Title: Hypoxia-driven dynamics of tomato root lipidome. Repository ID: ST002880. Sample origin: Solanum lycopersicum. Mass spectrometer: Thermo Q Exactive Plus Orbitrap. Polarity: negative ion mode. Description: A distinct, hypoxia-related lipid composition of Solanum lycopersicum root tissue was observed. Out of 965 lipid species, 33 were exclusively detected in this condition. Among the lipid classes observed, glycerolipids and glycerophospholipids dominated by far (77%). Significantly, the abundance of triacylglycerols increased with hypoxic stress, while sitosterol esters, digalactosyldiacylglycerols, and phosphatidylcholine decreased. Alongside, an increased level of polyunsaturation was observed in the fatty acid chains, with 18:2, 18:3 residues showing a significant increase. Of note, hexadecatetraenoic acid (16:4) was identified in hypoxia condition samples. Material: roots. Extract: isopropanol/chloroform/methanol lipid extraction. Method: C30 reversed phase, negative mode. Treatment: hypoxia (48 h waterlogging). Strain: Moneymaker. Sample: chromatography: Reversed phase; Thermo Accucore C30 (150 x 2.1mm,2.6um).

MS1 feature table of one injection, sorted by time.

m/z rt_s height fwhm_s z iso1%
714.5084 812 1.6e7 15 1 43
132.9222 814 6.6e5 2 - -
740.5241 819 1.5e6 11 1 46
816.5765 821 4.8e6 13 1 48
132.9222 825 6.7e5 12 - -
828.5766 825 6.1e5 15 - -
132.9222 830 9.7e5 3 - -
132.9222 832 1.1e6 4 - -
842.5922 834 7.7e5 12 1 51
100.9322 834 6.2e5 9 - -
132.9222 836 1.0e6 2 - -
709.5523 838 1.4e6 8 1 38
443.3532 839 7.5e5 11 1 34
132.9222 841 1.3e6 5 - -
132.9222 844 1.3e6 9 - -
100.9322 844 8.5e5 8 - -
100.9322 846 8.0e5 11 - -
729.5275 854 2.9e6 15 - -
728.5241 856 6.5e6 14 - -
730.5306 856 7.1e5 15 1 19
740.5242 859 9.7e5 8 1 42
132.9222 861 1.1e6 8 - -
100.9322 861 7.1e5 11 - -
132.9222 866 8.7e5 2 - -
411.3846 868 6.6e5 11 1 29
132.9222 868 9.8e5 3 - -
132.9222 871 8.6e5 3 - -
804.5766 873 2.4e6 13 1 47
132.9222 879 1.0e6 2 - -
132.9222 881 9.9e5 2 - -
100.9322 881 6.2e5 7 - -
132.9222 884 1.0e6 3 - -
433.3688 885 3.6e6 12 1 31
830.5924 885 2.3e6 13 1 50
547.3619 889 6.9e5 16 - -
132.9222 889 1.2e6 3 - -
132.9222 894 1.8e6 5 - -
226.9782 894 5.9e5 13 1 6
158.9745 894 6.0e6 13 1 3
115.9194 894 5.5e6 13 - -
